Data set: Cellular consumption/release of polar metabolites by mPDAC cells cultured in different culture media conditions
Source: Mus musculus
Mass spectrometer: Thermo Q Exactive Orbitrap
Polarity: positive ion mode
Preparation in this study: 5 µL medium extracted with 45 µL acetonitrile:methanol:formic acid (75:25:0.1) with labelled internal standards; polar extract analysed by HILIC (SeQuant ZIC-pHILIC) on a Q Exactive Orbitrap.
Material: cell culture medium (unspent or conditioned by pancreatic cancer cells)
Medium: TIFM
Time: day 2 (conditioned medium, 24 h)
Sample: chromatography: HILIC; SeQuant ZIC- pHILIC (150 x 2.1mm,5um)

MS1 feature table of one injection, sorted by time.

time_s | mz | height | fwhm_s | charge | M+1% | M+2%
754 | 239.150 | 4.3e4 | 15 | - | - | -
754 | 405.200 | 4.2e4 | 46 | - | - | -
756 | 261.122 | 4.4e5 | 42 | - | - | -
756 | 128.954 | 2.7e5 | 39 | - | - | -
756 | 171.138 | 3.7e4 | 57 | - | - | -
757 | 272.118 | 1.7e5 | 13 | - | - | -
758 | 308.092 | 1.3e5 | 53 | - | - | -
759 | 164.921 | 1.2e5 | 11 | - | - | -
759 | 711.126 | 3.9e4 | 11 | - | - | -
760 | 205.948 | 3.8e4 | 7 | - | - | -
762 | 137.984 | 5.4e4 | 10 | - | - | -
763 | 142.939 | 1.9e5 | 13 | - | - | -
763 | 183.966 | 1.5e5 | 13 | - | - | -
763 | 262.889 | 1.2e5 | 10 | - | - | -
763 | 257.933 | 7.3e4 | 11 | - | - | -
764 | 189.160 | 2.3e5 | 22 | - | - | -
764 | 262.051 | 4.1e4 | 29 | - | - | -
764 | 197.187 | 4.0e4 | 17 | - | - | -
765 | 198.191 | 5.0e5 | 19 | - | - | -
765 | 215.027 | 5.5e4 | 7 | - | - | -
765 | 353.998 | 5.0e4 | 11 | - | - | -
765 | 254.176 | 4.0e4 | 25 | - | - | -
766 | 334.966 | 1.3e5 | 12 | - | - | -
766 | 212.087 | 9.2e4 | 13 | - | - | -
766 | 298.059 | 8.8e4 | 13 | - | - | -
766 | 129.019 | 7.0e4 | 8 | - | - | -
766 | 252.978 | 6.3e4 | 8 | - | - | -
766 | 216.082 | 4.9e4 | 10 | - | - | -
766 | 147.029 | 4.1e4 | 7 | - | - | -
768 | 193.035 | 1.2e5 | 8 | - | - | -
768 | 407.031 | 8.7e4 | 13 | - | - | -
768 | 429.026 | 5.1e4 | 14 | - | - | -
768 | 212.109 | 4.7e4 | 33 | - | - | -
768 | 375.980 | 4.3e4 | 10 | - | - | -
768 | 454.915 | 4.1e4 | 8 | - | - | -
769 | 221.037 | 3.5e5 | 10 | - | - | -
769 | 230.991 | 3.3e5 | 11 | - | - | -
769 | 407.044 | 1.5e5 | 8 | - | - | -
769 | 356.948 | 5.8e4 | 17 | - | - | -
769 | 168.069 | 3.8e4 | 19 | - | - | -
